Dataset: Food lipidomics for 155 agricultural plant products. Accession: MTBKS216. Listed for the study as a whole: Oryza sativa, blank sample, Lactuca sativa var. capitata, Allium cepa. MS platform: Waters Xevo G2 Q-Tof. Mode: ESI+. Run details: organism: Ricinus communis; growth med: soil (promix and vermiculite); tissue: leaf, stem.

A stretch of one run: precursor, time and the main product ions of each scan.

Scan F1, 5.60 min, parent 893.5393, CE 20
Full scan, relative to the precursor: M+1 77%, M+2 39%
productMz: 481.1876 rel: 7; productMz: 482.1939 rel: 3; productMz: 555.2242 rel: 56; productMz: 556.2262 rel: 31; productMz: 557.2202 rel: 14; productMz: 557.2427 rel: 4
productMz: 582.1947 rel: 2; productMz: 583.2192 rel: 2; productMz: 584.2222 rel: 2; productMz: 614.2360 rel: 100; productMz: 615.2408 rel: 90; productMz: 616.2400 rel: 43
productMz: 617.2444 rel: 15; productMz: 893.5376 rel: 20

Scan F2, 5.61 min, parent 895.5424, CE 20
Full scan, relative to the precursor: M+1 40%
productMz: 481.1860 rel: 3; productMz: 482.1946 rel: 8; productMz: 483.1867 rel: 4; productMz: 555.2261 rel: 44; productMz: 556.2272 rel: 54; productMz: 557.2288 rel: 25
productMz: 558.2223 rel: 9; productMz: 558.2452 rel: 2; productMz: 584.2153 rel: 2; productMz: 614.2337 rel: 44; productMz: 615.2391 rel: 100; productMz: 616.2419 rel: 76
productMz: 617.2418 rel: 33; productMz: 618.2349 rel: 6; productMz: 618.2591 rel: 5; productMz: 835.4105 rel: 4; productMz: 893.5184 rel: 3; productMz: 895.5380 rel: 14

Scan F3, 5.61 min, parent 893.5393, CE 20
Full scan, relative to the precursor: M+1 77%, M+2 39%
productMz: 481.1829 rel: 8; productMz: 482.1868 rel: 3; productMz: 555.2257 rel: 57; productMz: 556.2245 rel: 26; productMz: 557.1423 rel: 2; productMz: 557.2251 rel: 12
productMz: 582.2034 rel: 2; productMz: 583.2003 rel: 3; productMz: 587.2398 rel: 3; productMz: 614.2341 rel: 100; productMz: 615.2416 rel: 90; productMz: 616.2403 rel: 46
productMz: 617.2351 rel: 10; productMz: 617.2584 rel: 4; productMz: 893.5411 rel: 19

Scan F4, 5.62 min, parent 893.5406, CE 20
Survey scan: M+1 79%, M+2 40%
productMz: 478.3124 rel: 3; productMz: 481.1922 rel: 8; productMz: 482.1776 rel: 4; productMz: 555.2231 rel: 70; productMz: 556.2236 rel: 28; productMz: 556.2440 rel: 11
productMz: 557.2325 rel: 11; productMz: 614.2385 rel: 95; productMz: 615.2396 rel: 100; productMz: 616.1614 rel: 5; productMz: 616.2431 rel: 42; productMz: 616.2684 rel: 10
productMz: 617.2462 rel: 14; productMz: 893.5406 rel: 25

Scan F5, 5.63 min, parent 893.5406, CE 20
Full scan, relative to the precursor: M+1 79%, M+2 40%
productMz: 429.9795 rel: 4; productMz: 481.1883 rel: 6; productMz: 555.2225 rel: 59; productMz: 556.2270 rel: 30; productMz: 557.2258 rel: 16; productMz: 583.2249 rel: 4
productMz: 584.2233 rel: 3; productMz: 614.2378 rel: 100; productMz: 615.2405 rel: 91; productMz: 616.2390 rel: 48; productMz: 617.2443 rel: 12

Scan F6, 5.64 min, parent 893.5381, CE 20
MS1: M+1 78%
productMz: 481.1907 rel: 5; productMz: 482.1896 rel: 5; productMz: 483.1791 rel: 2; productMz: 498.2379 rel: 2; productMz: 541.2169 rel: 2; productMz: 548.9423 rel: 2
productMz: 555.2234 rel: 70; productMz: 556.1806 rel: 2; productMz: 556.2173 rel: 25; productMz: 557.2278 rel: 14; productMz: 558.2159 rel: 4; productMz: 582.2009 rel: 3
productMz: 614.2372 rel: 98; productMz: 615.2426 rel: 100; productMz: 616.2432 rel: 44; productMz: 617.2245 rel: 5; productMz: 617.2575 rel: 11; productMz: 893.5497 rel: 26

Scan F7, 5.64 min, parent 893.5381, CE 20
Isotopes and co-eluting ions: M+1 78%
productMz: 481.1894 rel: 3; productMz: 482.1933 rel: 3; productMz: 483.2150 rel: 2; productMz: 555.2188 rel: 58; productMz: 555.3972 rel: 3; productMz: 556.2204 rel: 38
productMz: 557.2268 rel: 15; productMz: 583.1762 rel: 3; productMz: 583.2181 rel: 3; productMz: 584.2101 rel: 2; productMz: 592.6750 rel: 2; productMz: 614.2384 rel: 100
productMz: 615.2402 rel: 92; productMz: 616.2394 rel: 44; productMz: 617.2363 rel: 5; productMz: 617.2646 rel: 5; productMz: 893.5376 rel: 23

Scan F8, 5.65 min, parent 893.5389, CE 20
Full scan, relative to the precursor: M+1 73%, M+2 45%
productMz: 145.1016 rel: 4; productMz: 338.3648 rel: 4; productMz: 481.1583 rel: 3; productMz: 481.1849 rel: 5; productMz: 481.2053 rel: 5; productMz: 482.2070 rel: 4
productMz: 538.2128 rel: 4; productMz: 555.2274 rel: 91; productMz: 556.2048 rel: 14; productMz: 556.2370 rel: 18; productMz: 557.1981 rel: 3; productMz: 557.2255 rel: 6
productMz: 560.4466 rel: 4; productMz: 583.2277 rel: 14; productMz: 605.7861 rel: 5; productMz: 614.2308 rel: 78; productMz: 614.2565 rel: 42; productMz: 615.2406 rel: 100
productMz: 616.1961 rel: 8; productMz: 616.2450 rel: 37; productMz: 617.2325 rel: 23; productMz: 861.4984 rel: 3

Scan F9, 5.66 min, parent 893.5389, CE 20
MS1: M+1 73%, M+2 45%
productMz: 120.9674 rel: 3; productMz: 219.0790 rel: 4; productMz: 450.3297 rel: 3; productMz: 481.1884 rel: 4; productMz: 481.2194 rel: 3; productMz: 482.1757 rel: 3
productMz: 540.2562 rel: 5; productMz: 555.2278 rel: 58; productMz: 556.2241 rel: 19; productMz: 557.2196 rel: 13; productMz: 583.2202 rel: 7; productMz: 584.2140 rel: 7
productMz: 584.2441 rel: 2; productMz: 588.2313 rel: 2; productMz: 614.2402 rel: 85; productMz: 615.2422 rel: 100; productMz: 615.3066 rel: 2; productMz: 616.2427 rel: 38
productMz: 617.2216 rel: 8; productMz: 617.2621 rel: 5; productMz: 833.5597 rel: 2; productMz: 856.4996 rel: 2

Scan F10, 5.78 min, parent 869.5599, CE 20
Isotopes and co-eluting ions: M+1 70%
productMz: 262.2503 rel: 6; productMz: 280.2641 rel: 3; productMz: 412.4257 rel: 2; productMz: 469.5222 rel: 6; productMz: 533.2533 rel: 45; productMz: 534.2606 rel: 18
productMz: 591.2621 rel: 2; productMz: 592.2671 rel: 33; productMz: 593.2731 rel: 84; productMz: 594.2656 rel: 24; productMz: 594.3000 rel: 8; productMz: 595.2654 rel: 3
productMz: 674.6243 rel: 6; productMz: 692.6502 rel: 34; productMz: 710.6653 rel: 25; productMz: 710.7000 rel: 8; productMz: 710.8637 rel: 4; productMz: 869.5626 rel: 100

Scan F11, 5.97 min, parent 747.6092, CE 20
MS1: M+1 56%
productMz: 107.0824 rel: 8; productMz: 109.1035 rel: 10; productMz: 133.0995 rel: 11; productMz: 145.1023 rel: 9; productMz: 147.1224 rel: 11; productMz: 151.0685 rel: 49
productMz: 151.0782 rel: 25; productMz: 159.1202 rel: 7; productMz: 161.1316 rel: 27; productMz: 187.1486 rel: 10; productMz: 189.1650 rel: 9; productMz: 227.1807 rel: 8
productMz: 229.1943 rel: 10; productMz: 232.1950 rel: 14; productMz: 257.1528 rel: 8; productMz: 269.2269 rel: 9; productMz: 283.2284 rel: 8; productMz: 367.3360 rel: 8
productMz: 386.8638 rel: 10; productMz: 407.3662 rel: 22; productMz: 665.5497 rel: 7; productMz: 747.6132 rel: 100

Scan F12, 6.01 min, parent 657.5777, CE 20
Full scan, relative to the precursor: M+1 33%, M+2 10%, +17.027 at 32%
productMz: 125.1305 rel: 4; productMz: 163.0716 rel: 11; productMz: 164.0844 rel: 4; productMz: 165.0563 rel: 4; productMz: 165.0924 rel: 100; productMz: 166.0959 rel: 11
productMz: 178.0855 rel: 4; productMz: 429.3664 rel: 2; productMz: 446.3779 rel: 4; productMz: 447.3781 rel: 9; productMz: 657.5688 rel: 4

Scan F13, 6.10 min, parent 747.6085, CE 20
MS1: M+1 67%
productMz: 109.0990 rel: 18; productMz: 109.1047 rel: 8; productMz: 121.1056 rel: 9; productMz: 123.1215 rel: 6; productMz: 135.1111 rel: 7; productMz: 137.1357 rel: 11
productMz: 147.1151 rel: 10; productMz: 149.1360 rel: 9; productMz: 151.0702 rel: 11; productMz: 151.0798 rel: 22; productMz: 159.1154 rel: 8; productMz: 160.1196 rel: 8
productMz: 161.1330 rel: 20; productMz: 187.1441 rel: 6; productMz: 189.1630 rel: 8; productMz: 191.1096 rel: 7; productMz: 203.1038 rel: 7; productMz: 203.1767 rel: 11
productMz: 255.1374 rel: 8; productMz: 255.2089 rel: 14; productMz: 475.4255 rel: 9; productMz: 747.6095 rel: 100

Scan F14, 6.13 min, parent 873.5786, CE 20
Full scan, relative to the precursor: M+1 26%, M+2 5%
productMz: 459.2155 rel: 2; productMz: 460.2203 rel: 3; productMz: 461.2302 rel: 2; productMz: 533.2551 rel: 52; productMz: 534.2569 rel: 45; productMz: 535.2631 rel: 10
productMz: 561.2447 rel: 2; productMz: 592.2661 rel: 31; productMz: 593.2744 rel: 100; productMz: 594.2779 rel: 78; productMz: 595.2816 rel: 19; productMz: 596.2851 rel: 3
productMz: 871.5721 rel: 63; productMz: 873.5787 rel: 71

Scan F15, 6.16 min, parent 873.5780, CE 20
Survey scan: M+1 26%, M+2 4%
productMz: 460.2274 rel: 3; productMz: 533.2549 rel: 53; productMz: 534.2584 rel: 49; productMz: 535.2562 rel: 11; productMz: 592.2683 rel: 30; productMz: 593.2733 rel: 100
productMz: 594.2781 rel: 82; productMz: 595.2770 rel: 22; productMz: 596.2839 rel: 3; productMz: 871.5701 rel: 66; productMz: 873.5771 rel: 84

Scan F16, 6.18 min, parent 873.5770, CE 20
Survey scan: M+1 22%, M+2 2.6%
productMz: 459.2111 rel: 2; productMz: 460.2252 rel: 2; productMz: 533.2534 rel: 52; productMz: 534.2562 rel: 45; productMz: 535.2552 rel: 8; productMz: 535.2764 rel: 2
productMz: 592.2664 rel: 25; productMz: 593.2740 rel: 100; productMz: 594.2766 rel: 78; productMz: 595.2881 rel: 16; productMz: 596.2861 rel: 3; productMz: 871.5694 rel: 60
productMz: 873.5755 rel: 77

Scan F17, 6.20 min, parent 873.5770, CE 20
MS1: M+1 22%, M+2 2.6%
productMz: 459.2140 rel: 2; productMz: 460.2236 rel: 2; productMz: 533.2543 rel: 49; productMz: 534.2560 rel: 43; productMz: 535.2612 rel: 9; productMz: 592.2666 rel: 23
productMz: 593.2736 rel: 100; productMz: 594.2778 rel: 83; productMz: 595.2761 rel: 18; productMz: 871.5715 rel: 66; productMz: 873.5773 rel: 75

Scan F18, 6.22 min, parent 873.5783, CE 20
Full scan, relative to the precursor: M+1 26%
productMz: 533.2530 rel: 44; productMz: 534.2569 rel: 39; productMz: 535.2651 rel: 7; productMz: 592.2540 rel: 14; productMz: 592.2802 rel: 15; productMz: 593.2739 rel: 100
productMz: 594.2779 rel: 84; productMz: 595.2861 rel: 17; productMz: 596.2798 rel: 3; productMz: 871.5758 rel: 52; productMz: 873.5820 rel: 68

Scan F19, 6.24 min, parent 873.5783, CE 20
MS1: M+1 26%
productMz: 533.2556 rel: 39; productMz: 534.2574 rel: 33; productMz: 535.2536 rel: 6; productMz: 592.2683 rel: 24; productMz: 593.2230 rel: 3; productMz: 593.2745 rel: 100
productMz: 594.2781 rel: 99; productMz: 595.2819 rel: 23; productMz: 596.2895 rel: 5; productMz: 854.8329 rel: 2; productMz: 871.5662 rel: 41; productMz: 873.5768 rel: 49

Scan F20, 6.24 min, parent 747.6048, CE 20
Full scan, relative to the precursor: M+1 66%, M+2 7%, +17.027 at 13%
productMz: 105.0752 rel: 12; productMz: 109.1092 rel: 15; productMz: 121.0912 rel: 75; productMz: 135.1161 rel: 23; productMz: 151.0803 rel: 51; productMz: 159.1190 rel: 14
productMz: 165.0882 rel: 11; productMz: 175.1537 rel: 16; productMz: 176.1492 rel: 27; productMz: 191.1180 rel: 14; productMz: 197.1272 rel: 8; productMz: 203.1594 rel: 9
productMz: 229.1921 rel: 12; productMz: 231.1398 rel: 13; productMz: 241.1943 rel: 12; productMz: 278.1974 rel: 9; productMz: 284.2487 rel: 8; productMz: 358.9157 rel: 8
productMz: 459.5297 rel: 10; productMz: 597.5321 rel: 9; productMz: 622.5212 rel: 12; productMz: 747.6097 rel: 100

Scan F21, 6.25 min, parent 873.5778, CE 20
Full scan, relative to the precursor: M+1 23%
productMz: 533.2534 rel: 27; productMz: 534.2595 rel: 21; productMz: 535.2575 rel: 5; productMz: 592.2685 rel: 20; productMz: 593.2734 rel: 100; productMz: 594.2781 rel: 88
productMz: 595.2819 rel: 21; productMz: 596.2692 rel: 2; productMz: 596.2972 rel: 3; productMz: 871.5735 rel: 25; productMz: 873.5764 rel: 36

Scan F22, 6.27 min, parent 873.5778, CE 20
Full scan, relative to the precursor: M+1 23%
productMz: 533.2541 rel: 30; productMz: 534.2562 rel: 21; productMz: 535.2641 rel: 4; productMz: 592.2665 rel: 21; productMz: 593.2750 rel: 100; productMz: 594.2787 rel: 91
productMz: 595.2807 rel: 22; productMz: 871.5732 rel: 23; productMz: 873.5808 rel: 32

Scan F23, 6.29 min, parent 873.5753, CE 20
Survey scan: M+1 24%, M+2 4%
productMz: 533.2528 rel: 25; productMz: 534.2573 rel: 22; productMz: 535.2585 rel: 4; productMz: 592.2692 rel: 18; productMz: 593.2730 rel: 100; productMz: 594.2789 rel: 89
productMz: 595.2802 rel: 24; productMz: 596.2857 rel: 3; productMz: 871.5701 rel: 23; productMz: 873.5757 rel: 29

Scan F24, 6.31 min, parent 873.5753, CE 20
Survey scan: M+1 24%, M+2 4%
productMz: 533.2537 rel: 23; productMz: 534.2576 rel: 20; productMz: 535.2613 rel: 4; productMz: 592.2676 rel: 20; productMz: 593.2730 rel: 100; productMz: 594.2770 rel: 94
productMz: 595.2808 rel: 22; productMz: 596.2803 rel: 3; productMz: 871.5707 rel: 27; productMz: 873.5775 rel: 36

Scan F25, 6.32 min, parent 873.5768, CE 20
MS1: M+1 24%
productMz: 533.2521 rel: 25; productMz: 534.2554 rel: 19; productMz: 535.2502 rel: 4; productMz: 592.2634 rel: 22; productMz: 593.2720 rel: 100; productMz: 594.2753 rel: 91
productMz: 595.2781 rel: 20; productMz: 596.2853 rel: 2; productMz: 871.5719 rel: 23; productMz: 873.5773 rel: 35

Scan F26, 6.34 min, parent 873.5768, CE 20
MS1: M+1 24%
productMz: 533.2531 rel: 26; productMz: 534.2596 rel: 24; productMz: 535.2600 rel: 3; productMz: 592.2650 rel: 17; productMz: 593.2723 rel: 100; productMz: 594.2768 rel: 92
productMz: 595.2815 rel: 21; productMz: 596.2785 rel: 5; productMz: 871.5400 rel: 7; productMz: 871.5731 rel: 17; productMz: 873.5792 rel: 34

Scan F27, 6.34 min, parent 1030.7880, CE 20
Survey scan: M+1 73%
productMz: 163.1459 rel: 10; productMz: 239.2321 rel: 10; productMz: 240.2376 rel: 9; productMz: 261.2088 rel: 22; productMz: 261.2238 rel: 13; productMz: 299.2421 rel: 8
productMz: 313.2721 rel: 21; productMz: 314.2759 rel: 9; productMz: 333.2393 rel: 8; productMz: 335.2556 rel: 100; productMz: 336.2574 rel: 23; productMz: 383.2711 rel: 15
productMz: 383.2878 rel: 14; productMz: 393.2884 rel: 8; productMz: 401.2758 rel: 17; productMz: 401.2972 rel: 12; productMz: 573.4480 rel: 9; productMz: 573.4866 rel: 8
productMz: 595.4732 rel: 16; productMz: 613.4816 rel: 19; productMz: 614.4839 rel: 9; productMz: 1030.7825 rel: 26

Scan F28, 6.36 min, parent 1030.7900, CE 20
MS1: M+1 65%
productMz: 127.0408 rel: 21; productMz: 147.1161 rel: 11; productMz: 239.2325 rel: 19; productMz: 243.2127 rel: 18; productMz: 261.2188 rel: 24; productMz: 313.2782 rel: 45
productMz: 335.2585 rel: 100; productMz: 337.2609 rel: 16; productMz: 383.2831 rel: 22; productMz: 401.2744 rel: 24; productMz: 401.2992 rel: 20; productMz: 546.4315 rel: 25
productMz: 573.4714 rel: 11; productMz: 591.4807 rel: 10; productMz: 592.5210 rel: 9; productMz: 595.4749 rel: 10; productMz: 613.4661 rel: 21; productMz: 613.4952 rel: 23
productMz: 614.4845 rel: 10; productMz: 763.6323 rel: 12; productMz: 960.7649 rel: 9; productMz: 995.7620 rel: 9

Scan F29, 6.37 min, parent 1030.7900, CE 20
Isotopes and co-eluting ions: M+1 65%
productMz: 159.1154 rel: 8; productMz: 259.2119 rel: 8; productMz: 261.2196 rel: 14; productMz: 277.2118 rel: 7; productMz: 313.2749 rel: 27; productMz: 314.2803 rel: 12
productMz: 334.2482 rel: 12; productMz: 335.2400 rel: 14; productMz: 335.2635 rel: 100; productMz: 383.2767 rel: 13; productMz: 401.2899 rel: 27; productMz: 402.2869 rel: 7
productMz: 573.4946 rel: 18; productMz: 595.4701 rel: 19; productMz: 596.4904 rel: 7; productMz: 613.4656 rel: 11; productMz: 613.4902 rel: 21; productMz: 615.4678 rel: 35
productMz: 735.5360 rel: 8; productMz: 797.4457 rel: 9; productMz: 996.7499 rel: 7; productMz: 1030.7914 rel: 46

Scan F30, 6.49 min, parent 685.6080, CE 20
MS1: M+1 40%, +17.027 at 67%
productMz: 165.0913 rel: 100; productMz: 166.0939 rel: 3; productMz: 167.1126 rel: 3; productMz: 685.5977 rel: 5
